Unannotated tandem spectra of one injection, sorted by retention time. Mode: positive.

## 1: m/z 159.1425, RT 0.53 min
86.0981 [56%]
90.0566 [13%]
97.0581 [11%]
97.9677 [11%]
106.9890 [16%]
114.9667 [18%]
117.0675 [9%]
124.9996 [34%]
135.9989 [11%]
136.9481 [12%]
141.1020 [25%]
141.9483 [10%]
142.0332 [8%]
142.1226 [100%]
143.1253 [13%]

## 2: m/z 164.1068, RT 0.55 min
103.0368 [7%]
117.0691 [8%]
119.9786 [11%]
122.0449 [10%]
128.0591 [5%]
134.0701 [7%]
135.0666 [8%]
135.0833 [7%]
139.0058 [9%]
147.0833 [20%]
149.1562 [7%]
153.0596 [8%]
164.1043 [100%]

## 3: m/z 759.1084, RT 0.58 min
122.0637 [5%]
138.0914 [44%]
182.0661 [5%]
267.9356 [6%]
289.9452 [8%]
309.0755 [7%]
369.0263 [7%]
415.9780 [5%]
477.9860 [7%]
486.0537 [5%]
499.0984 [4%]
531.0049 [5%]
540.0024 [14%]
585.0433 [5%]
591.3354 [4%]
621.0955 [5%]
622.0315 [100%]
623.0334 [14%]

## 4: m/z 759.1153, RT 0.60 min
121.0641 [12%]
138.0913 [27%]
311.1343 [6%]
331.9591 [6%]
339.9548 [6%]
476.0209 [5%]
477.9969 [8%]
480.6859 [6%]
482.0667 [8%]
494.4719 [6%]
540.0096 [11%]
573.4962 [5%]
622.0292 [100%]
622.3406 [6%]
623.0327 [12%]
636.9776 [6%]
660.4590 [6%]
739.9721 [7%]

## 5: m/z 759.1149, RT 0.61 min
121.0625 [35%]
138.0926 [24%]
141.0712 [9%]
145.9975 [8%]
182.9648 [8%]
218.0375 [9%]
351.9510 [8%]
372.1791 [8%]
373.9590 [8%]
477.9944 [8%]
519.9914 [9%]
540.0140 [25%]
620.2120 [8%]
622.0316 [100%]
623.0259 [18%]
640.1414 [9%]
677.9709 [10%]
689.0300 [10%]

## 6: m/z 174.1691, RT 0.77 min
86.0972 [100%]
87.0991 [30%]
100.0771 [27%]
103.1245 [18%]
106.0872 [19%]
112.0335 [35%]
116.9962 [20%]
117.0137 [18%]
125.9633 [23%]
131.1140 [24%]
132.0041 [15%]
149.9400 [12%]
150.0334 [32%]
154.9383 [23%]
156.0512 [28%]
156.1409 [26%]
158.0403 [20%]

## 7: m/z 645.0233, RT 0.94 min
220.1173 [88%]
233.1486 [77%]
247.0155 [72%]
251.1019 [56%]
335.0981 [70%]
340.2407 [60%]
387.0149 [70%]
405.1339 [58%]
423.4907 [51%]
478.8888 [60%]
484.0409 [51%]
574.0077 [60%]
597.0871 [53%]
605.1089 [60%]
610.2990 [63%]
623.0394 [65%]
629.1626 [60%]
643.2415 [100%]

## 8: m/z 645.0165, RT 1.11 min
183.1017 [48%]
198.9449 [50%]
250.0253 [52%]
255.0633 [54%]
268.0914 [67%]
302.0824 [62%]
311.9446 [67%]
386.9030 [62%]
387.0505 [100%]
398.0102 [54%]
412.0897 [38%]
467.9269 [52%]
473.4787 [62%]
542.0701 [77%]
546.9829 [46%]
618.7117 [38%]
641.5193 [46%]
645.0082 [92%]

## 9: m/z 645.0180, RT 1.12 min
138.0566 [34%]
146.0426 [42%]
282.0191 [32%]
298.0833 [29%]
339.0218 [48%]
362.9607 [32%]
420.9047 [53%]
480.1248 [35%]
488.1515 [29%]
507.0168 [34%]
528.1320 [44%]
554.9079 [35%]
562.0233 [29%]
604.9938 [26%]
617.0682 [45%]
643.1867 [31%]
645.0138 [100%]

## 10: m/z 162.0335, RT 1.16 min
119.9489 [66%]
143.9862 [43%]
144.0437 [89%]
147.0916 [100%]
150.0361 [49%]
152.9566 [51%]

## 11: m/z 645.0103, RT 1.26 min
165.9397 [39%]
199.0973 [51%]
281.9561 [45%]
310.9490 [78%]
320.0539 [65%]
363.4024 [63%]
369.1058 [35%]
405.4064 [39%]
429.4537 [82%]
436.8017 [35%]
455.9841 [37%]
487.0682 [82%]
493.9628 [53%]
494.4684 [82%]
602.0221 [100%]
607.3091 [37%]
612.8886 [45%]
642.3118 [53%]

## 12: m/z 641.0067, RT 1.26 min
202.9758 [54%]
236.9494 [68%]
340.0161 [65%]
342.2252 [51%]
363.8275 [49%]
369.1313 [76%]
404.0338 [100%]
423.9700 [97%]
448.9621 [57%]
460.1059 [51%]
476.9906 [86%]
496.1065 [62%]
531.9954 [59%]
544.7786 [76%]
581.9681 [51%]
582.9319 [89%]
603.0120 [51%]
641.0078 [68%]

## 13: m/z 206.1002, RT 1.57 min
115.0576 [7%]
118.0667 [14%]
119.0729 [4%]
130.0606 [8%]
132.0795 [3%]
133.0916 [5%]
143.0709 [8%]
144.0795 [14%]
146.0593 [31%]
147.0565 [3%]
159.0944 [9%]
170.0596 [4%]
181.9534 [4%]
188.0380 [5%]
188.0695 [100%]
189.0729 [9%]

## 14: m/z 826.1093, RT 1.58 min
149.0476 [7%]
159.0943 [9%]
188.0391 [10%]
188.0689 [20%]
205.0943 [8%]
206.1031 [11%]
263.9521 [8%]
394.9543 [8%]
443.9081 [7%]
445.0200 [8%]
483.1426 [7%]
508.6542 [8%]
515.9557 [7%]
540.0075 [7%]
602.0186 [8%]
610.1384 [8%]
622.0283 [100%]
666.5976 [7%]

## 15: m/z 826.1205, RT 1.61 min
90.0636 [10%]
131.0725 [9%]
188.0690 [13%]
205.0952 [16%]
248.9156 [7%]
298.8691 [9%]
306.9435 [7%]
333.9511 [6%]
384.1166 [8%]
457.4367 [9%]
489.9736 [7%]
535.9070 [7%]
544.4324 [7%]
572.8632 [7%]
622.0344 [100%]
623.0323 [9%]
723.9832 [8%]
732.9995 [7%]

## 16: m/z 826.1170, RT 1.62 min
158.1160 [12%]
173.0795 [10%]
188.0712 [31%]
206.0979 [7%]
247.9311 [8%]
274.9406 [12%]
289.9407 [8%]
394.9727 [7%]
489.9793 [8%]
498.0378 [7%]
500.6834 [14%]
541.0053 [10%]
622.0309 [100%]
623.0253 [33%]
747.0203 [9%]
760.9247 [8%]
768.0989 [8%]
797.1499 [10%]

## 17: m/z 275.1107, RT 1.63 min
87.0445 [9%]
134.0583 [8%]
181.0488 [6%]
207.1216 [9%]
212.0458 [7%]
232.0901 [9%]
238.0407 [6%]
247.1135 [11%]
258.1060 [11%]
259.1073 [5%]
270.0587 [6%]
275.1087 [100%]

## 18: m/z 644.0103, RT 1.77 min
178.1250 [8%]
289.9492 [5%]
300.1295 [5%]
323.0698 [6%]
326.1735 [5%]
339.8917 [6%]
379.6722 [6%]
402.1461 [6%]
430.8918 [5%]
467.4343 [10%]
490.3924 [8%]
513.0240 [7%]
544.0114 [5%]
553.9532 [7%]
571.7339 [5%]
575.2480 [7%]
641.0151 [6%]
644.0035 [100%]

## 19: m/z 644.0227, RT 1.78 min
196.0243 [5%]
266.9919 [4%]
335.0919 [6%]
362.9177 [4%]
375.0344 [5%]
405.0630 [3%]
446.1064 [5%]
461.8581 [4%]
476.1050 [5%]
487.0059 [4%]
491.9637 [4%]
555.4956 [5%]
565.4715 [6%]
574.0555 [5%]
602.0239 [7%]
641.0071 [11%]
641.5123 [5%]
644.0132 [100%]

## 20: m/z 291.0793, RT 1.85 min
115.0075 [9%]
130.0872 [11%]
133.0149 [6%]
144.0004 [9%]
153.0552 [8%]
175.1219 [14%]
177.0315 [6%]
187.9884 [6%]
192.0107 [8%]
195.0562 [8%]
206.9966 [7%]
207.0516 [7%]
218.1331 [7%]
239.0797 [9%]
247.0468 [7%]
282.0344 [8%]
289.0872 [100%]
289.1684 [6%]

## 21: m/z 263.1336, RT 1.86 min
87.0437 [4%]
115.0718 [3%]
153.9967 [4%]
231.9441 [4%]
243.0740 [3%]
261.1315 [100%]
263.1346 [26%]

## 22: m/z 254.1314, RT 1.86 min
89.0597 [20%]
103.0395 [50%]
103.0762 [7%]
107.0673 [19%]
119.0670 [6%]
121.0839 [9%]
131.0650 [8%]
133.0851 [54%]
147.0650 [12%]
152.0685 [6%]
162.0828 [6%]
195.1251 [8%]
200.0749 [8%]
207.1257 [24%]
208.1205 [19%]
212.9621 [6%]
224.0412 [7%]
239.1468 [100%]

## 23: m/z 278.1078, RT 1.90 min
87.0999 [14%]
114.0681 [10%]
137.0456 [19%]
149.0183 [13%]
167.9386 [15%]
170.0971 [11%]
174.0370 [10%]
175.1132 [9%]
187.1184 [10%]
190.0458 [10%]
190.0966 [13%]
217.0298 [10%]
233.0640 [14%]
249.9088 [15%]
251.0801 [10%]
270.0396 [10%]
276.0628 [10%]
276.1108 [100%]

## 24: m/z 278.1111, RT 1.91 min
105.0663 [12%]
115.0935 [14%]
125.0683 [15%]
141.0228 [9%]
158.0555 [12%]
186.1129 [11%]
195.0509 [19%]
217.1006 [15%]
223.1378 [15%]
226.0980 [20%]
229.0568 [13%]
243.0842 [11%]
248.0479 [11%]
248.1364 [19%]
261.1163 [11%]
276.0778 [11%]
276.1121 [100%]
278.1126 [37%]

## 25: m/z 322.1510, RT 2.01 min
109.0744 [3%]
159.0255 [3%]
219.1452 [7%]
226.1100 [3%]
236.1360 [4%]
238.1049 [4%]
239.0472 [3%]
240.0925 [4%]
277.1019 [4%]
303.1408 [100%]
304.1489 [10%]

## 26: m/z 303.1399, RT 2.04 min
127.0367 [8%]
127.0933 [8%]
159.0740 [7%]
165.1260 [7%]
193.0981 [8%]
204.1082 [8%]
214.0872 [7%]
218.0765 [9%]
220.9994 [7%]
245.8817 [7%]
250.0278 [7%]
257.1132 [8%]
266.9536 [7%]
273.1397 [8%]
279.0302 [8%]
282.9077 [11%]
283.1360 [7%]
303.1409 [100%]

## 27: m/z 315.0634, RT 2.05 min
87.0435 [100%]
116.0737 [11%]
133.0511 [9%]
159.0939 [10%]
173.0674 [17%]
175.0938 [28%]
185.0667 [10%]
197.0725 [10%]
199.0706 [13%]
207.0672 [10%]
215.0787 [26%]
217.0949 [20%]
233.0893 [14%]
245.1410 [13%]
263.1483 [34%]
297.0558 [11%]
298.0589 [10%]
315.0634 [69%]

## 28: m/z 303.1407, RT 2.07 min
87.0975 [7%]
114.0637 [7%]
120.0664 [9%]
144.0622 [8%]
146.0611 [8%]
154.0828 [10%]
168.1463 [7%]
200.0240 [7%]
201.1181 [7%]
215.1421 [8%]
218.0480 [10%]
234.0928 [11%]
245.1253 [21%]
268.8911 [7%]
276.1114 [8%]
281.1603 [8%]
301.2135 [7%]
303.1385 [100%]

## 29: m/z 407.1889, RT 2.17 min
115.9593 [4%]
125.1012 [4%]
138.0615 [5%]
203.1155 [4%]
223.0654 [4%]
240.1051 [5%]
275.1043 [6%]
278.0490 [4%]
280.1195 [4%]
289.1444 [5%]
303.0595 [5%]
347.1576 [4%]
359.2293 [4%]
363.1480 [5%]
364.9081 [4%]
397.1908 [4%]
405.1716 [6%]
407.1858 [100%]

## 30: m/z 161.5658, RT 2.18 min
89.0615 [9%]
113.0214 [20%]
117.0257 [13%]
126.0436 [22%]
128.0372 [14%]
139.0506 [100%]
145.0152 [59%]
148.0540 [65%]
149.0081 [11%]
149.0631 [15%]

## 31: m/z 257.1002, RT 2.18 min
99.0800 [5%]
99.1148 [8%]
126.0801 [6%]
140.0678 [14%]
167.0213 [6%]
169.0574 [7%]
181.0164 [9%]
187.0146 [7%]
199.0392 [12%]
209.0940 [7%]
211.0453 [7%]
211.0843 [9%]
211.1028 [9%]
215.0563 [6%]
224.0758 [8%]
233.0071 [6%]
239.1549 [12%]
257.0984 [100%]

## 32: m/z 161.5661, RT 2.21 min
91.0220 [7%]
103.9564 [10%]
104.0313 [10%]
113.0362 [15%]
126.0450 [27%]
127.0450 [11%]
132.0430 [6%]
133.0610 [6%]
134.9519 [9%]
135.0506 [23%]
137.0212 [5%]
139.0496 [100%]
143.0042 [9%]
145.0082 [11%]
147.0445 [7%]
148.0558 [58%]
156.0328 [6%]

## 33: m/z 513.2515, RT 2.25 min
118.0694 [7%]
132.0822 [7%]
163.0951 [8%]
163.1552 [8%]
191.9700 [7%]
215.0842 [7%]
216.0794 [7%]
251.1624 [8%]
256.1668 [7%]
259.1135 [8%]
315.1454 [8%]
349.0556 [8%]
424.0886 [8%]
497.1118 [10%]
497.2662 [11%]
498.1753 [7%]
511.2414 [52%]
513.2470 [100%]

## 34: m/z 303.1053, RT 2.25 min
112.0861 [17%]
136.0936 [14%]
142.9699 [14%]
158.1264 [13%]
162.0367 [9%]
164.1247 [10%]
173.0859 [9%]
174.0954 [13%]
189.1242 [10%]
198.0755 [9%]
199.1786 [10%]
209.0566 [9%]
211.0511 [9%]
218.9678 [9%]
252.8388 [10%]
254.1513 [12%]
257.0341 [9%]
303.1046 [100%]

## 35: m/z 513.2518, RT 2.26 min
82.8666 [10%]
180.1023 [9%]
207.0533 [10%]
211.0370 [10%]
215.0406 [9%]
215.9905 [10%]
266.0424 [10%]
292.0930 [12%]
294.1348 [10%]
296.1246 [9%]
349.1812 [14%]
358.3449 [12%]
465.4146 [10%]
503.5773 [10%]
511.1224 [15%]
511.1867 [11%]
511.2393 [95%]
513.2554 [100%]

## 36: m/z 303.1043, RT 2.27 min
98.9845 [9%]
100.0250 [12%]
113.0627 [16%]
117.0658 [14%]
123.1237 [11%]
144.1004 [20%]
165.0273 [15%]
181.0935 [11%]
184.9894 [10%]
198.0949 [11%]
208.1304 [12%]
231.0793 [14%]
239.0280 [11%]
240.0293 [12%]
255.9921 [14%]
280.9148 [11%]
301.1220 [16%]
303.1046 [100%]

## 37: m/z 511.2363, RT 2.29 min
194.0937 [3%]
243.1195 [4%]
277.0722 [3%]
294.1257 [3%]
329.8000 [6%]
330.1902 [3%]
349.1422 [3%]
349.1837 [11%]
350.1837 [7%]
375.1904 [3%]
439.1184 [3%]
454.2034 [3%]
469.1741 [3%]
487.2314 [4%]
493.6669 [3%]
508.6557 [3%]
509.1640 [61%]
511.2357 [100%]

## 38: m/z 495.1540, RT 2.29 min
102.0606 [70%]
149.0165 [44%]
170.0632 [42%]
177.0761 [50%]
183.0866 [50%]
346.6931 [62%]
347.1210 [42%]
357.9702 [42%]
364.1605 [42%]
397.6531 [44%]
401.4269 [52%]
417.0388 [45%]
421.1561 [58%]
433.2400 [56%]
470.0575 [44%]
479.2041 [100%]
493.1438 [88%]
493.1873 [62%]

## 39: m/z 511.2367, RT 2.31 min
120.0516 [4%]
130.0463 [4%]
211.1022 [4%]
217.1189 [4%]
228.0976 [5%]
236.1308 [4%]
265.1071 [6%]
291.1867 [4%]
319.0666 [4%]
349.1857 [13%]
359.2437 [5%]
378.2064 [4%]
408.9442 [4%]
417.9937 [4%]
450.0645 [5%]
508.1525 [5%]
509.1635 [100%]
511.2351 [74%]

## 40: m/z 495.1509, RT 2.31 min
87.0516 [7%]
124.0121 [7%]
179.0800 [9%]
237.0669 [8%]
240.0507 [7%]
241.0341 [7%]
254.0829 [7%]
278.0151 [7%]
295.0866 [8%]
319.1031 [7%]
339.2189 [7%]
347.1778 [8%]
365.0534 [15%]
376.2038 [10%]
384.0816 [7%]
412.9719 [7%]
433.1133 [7%]
495.1461 [100%]

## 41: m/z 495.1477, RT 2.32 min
190.0223 [6%]
192.1120 [6%]
211.1350 [6%]
219.1006 [7%]
245.1501 [9%]
270.1168 [6%]
328.0982 [6%]
328.1292 [6%]
375.1963 [10%]
376.2145 [8%]
415.9968 [8%]
426.3778 [7%]
429.0572 [6%]
433.0343 [6%]
441.1417 [7%]
461.6902 [7%]
493.1616 [8%]
495.1496 [100%]

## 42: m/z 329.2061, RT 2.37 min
87.0439 [4%]
89.0595 [92%]
90.0635 [6%]
107.0691 [3%]
133.0854 [100%]
134.0895 [12%]
177.1113 [36%]
178.1140 [5%]
221.1361 [8%]
239.1486 [8%]
283.1734 [8%]
327.1995 [69%]
329.2050 [4%]

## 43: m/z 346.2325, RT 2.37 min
89.0595 [49%]
133.0854 [49%]
134.0890 [6%]
177.1109 [18%]
178.1145 [4%]
183.0772 [6%]
221.1389 [5%]
239.1473 [4%]
283.1733 [3%]
327.2001 [100%]
328.2041 [32%]
329.2072 [5%]
344.2275 [5%]

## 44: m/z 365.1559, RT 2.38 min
305.1560 [8%]
363.1615 [100%]
365.1574 [22%]

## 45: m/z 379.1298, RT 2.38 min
163.0267 [4%]
164.0714 [4%]
181.0410 [4%]
181.0949 [4%]
189.0460 [4%]
203.0644 [4%]
207.0520 [5%]
233.0723 [8%]
251.0788 [13%]
277.0920 [6%]
292.0652 [4%]
299.1177 [3%]
319.1373 [6%]
324.2814 [4%]
335.1085 [4%]
337.0946 [5%]
377.1406 [42%]
379.1289 [100%]

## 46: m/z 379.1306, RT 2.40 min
181.0341 [4%]
207.0502 [6%]
221.0721 [4%]
225.0622 [4%]
233.0654 [4%]
247.0881 [2%]
251.0806 [7%]
262.1522 [2%]
265.0969 [3%]
277.0936 [4%]
319.1336 [11%]
321.1206 [4%]
331.2160 [3%]
377.1409 [75%]
379.1306 [100%]

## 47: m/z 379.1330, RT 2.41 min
277.0963 [6%]
319.1327 [13%]
320.1391 [3%]
377.1407 [100%]
379.1335 [37%]

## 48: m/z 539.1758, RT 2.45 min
115.0361 [3%]
162.0912 [3%]
185.1254 [3%]
214.9452 [4%]
256.0980 [3%]
287.1428 [4%]
358.0840 [3%]
384.0159 [3%]
389.1627 [3%]
419.2306 [5%]
420.2206 [3%]
421.2316 [3%]
435.2116 [3%]
439.2417 [4%]
456.1904 [3%]
479.1351 [5%]
486.0997 [3%]
539.1747 [100%]

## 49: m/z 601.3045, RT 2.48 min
81.0688 [1%]
83.0507 [2%]
145.0951 [2%]
183.9901 [2%]
186.0963 [2%]
187.1201 [2%]
204.0810 [1%]
214.0598 [2%]
217.0941 [2%]
231.0512 [2%]
274.9157 [2%]
311.1560 [2%]
409.1718 [2%]
437.2330 [4%]
502.3557 [2%]
581.2283 [2%]
599.2911 [19%]
601.3049 [100%]

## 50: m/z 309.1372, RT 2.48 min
89.0599 [24%]
133.0849 [16%]
135.0361 [13%]
147.0501 [13%]
149.0785 [11%]
150.0460 [13%]
164.1043 [10%]
175.0477 [10%]
195.1231 [10%]
207.0487 [19%]
211.0276 [23%]
227.1062 [11%]
263.1008 [18%]
277.0942 [17%]
281.1471 [10%]
287.1262 [12%]
291.1549 [20%]
309.1384 [100%]

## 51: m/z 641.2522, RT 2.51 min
89.0594 [22%]
133.0851 [27%]
156.0106 [13%]
177.1118 [12%]
221.1379 [4%]
271.0300 [13%]
371.2270 [100%]
372.2299 [19%]
373.2283 [3%]

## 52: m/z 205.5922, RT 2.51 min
113.0367 [4%]
117.0411 [4%]
119.0006 [8%]
126.0431 [18%]
130.9992 [3%]
137.0135 [3%]
139.0513 [42%]
143.0040 [4%]
145.0171 [13%]
148.0558 [8%]
152.0570 [4%]
156.0120 [5%]
161.0644 [56%]
162.0686 [3%]
163.0270 [36%]
181.0390 [30%]
183.0774 [100%]
189.0426 [5%]

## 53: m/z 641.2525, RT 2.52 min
89.0603 [19%]
133.0852 [21%]
156.0113 [12%]
177.1116 [8%]
271.0309 [14%]
371.2270 [100%]
372.2299 [19%]

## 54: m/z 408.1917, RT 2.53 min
349.1826 [55%]
350.1855 [10%]
408.1918 [100%]

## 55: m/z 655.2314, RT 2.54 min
89.0603 [4%]
103.0379 [16%]
133.0866 [10%]
147.0665 [7%]
156.0095 [14%]
157.0153 [4%]
177.1088 [10%]
191.0930 [10%]
221.1410 [3%]
233.0641 [3%]
235.1164 [3%]
271.0299 [42%]
272.0296 [6%]
273.0288 [5%]
305.0142 [4%]
385.2062 [100%]
386.2111 [19%]
652.2185 [3%]

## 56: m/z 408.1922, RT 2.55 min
349.1824 [51%]
350.1869 [6%]
408.1922 [100%]

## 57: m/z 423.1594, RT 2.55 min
233.0778 [5%]
271.0380 [3%]
305.1580 [3%]
363.1616 [15%]
421.1670 [100%]
423.1580 [49%]

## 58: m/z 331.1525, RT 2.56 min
86.1006 [6%]
127.0631 [6%]
136.0738 [6%]
147.0459 [10%]
160.0541 [5%]
161.0614 [6%]
175.0584 [8%]
181.0598 [8%]
185.1645 [4%]
213.1629 [10%]
214.1632 [5%]
234.0889 [6%]
256.0970 [5%]
265.0941 [5%]
300.1238 [5%]
309.1547 [5%]
318.0236 [5%]
331.1516 [100%]

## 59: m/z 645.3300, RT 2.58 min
109.0302 [1%]
157.1023 [1%]
256.0791 [1%]
259.1136 [2%]
287.0563 [1%]
331.6594 [3%]
405.0728 [1%]
474.6517 [1%]
481.2573 [1%]
491.1833 [1%]
576.8486 [1%]
588.1420 [1%]
589.2430 [1%]
642.1990 [2%]
643.1240 [2%]
643.2548 [2%]
643.3134 [14%]
645.3306 [100%]

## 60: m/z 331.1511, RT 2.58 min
86.9780 [11%]
138.0407 [8%]
149.1303 [8%]
160.0599 [13%]
169.0596 [10%]
175.0609 [17%]
181.0620 [17%]
185.1620 [14%]
189.0419 [10%]
207.0544 [19%]
213.1562 [16%]
235.0802 [9%]
249.1204 [12%]
308.1400 [9%]
315.1226 [8%]
319.8940 [8%]
329.1718 [14%]
331.1510 [100%]

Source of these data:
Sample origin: Homo sapiens
Instrument: maXis
Study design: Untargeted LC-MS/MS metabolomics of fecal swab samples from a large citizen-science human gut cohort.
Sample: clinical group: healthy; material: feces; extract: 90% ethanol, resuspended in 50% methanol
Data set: AmericanGut3K dataset
Keywords: Fecal
Accession: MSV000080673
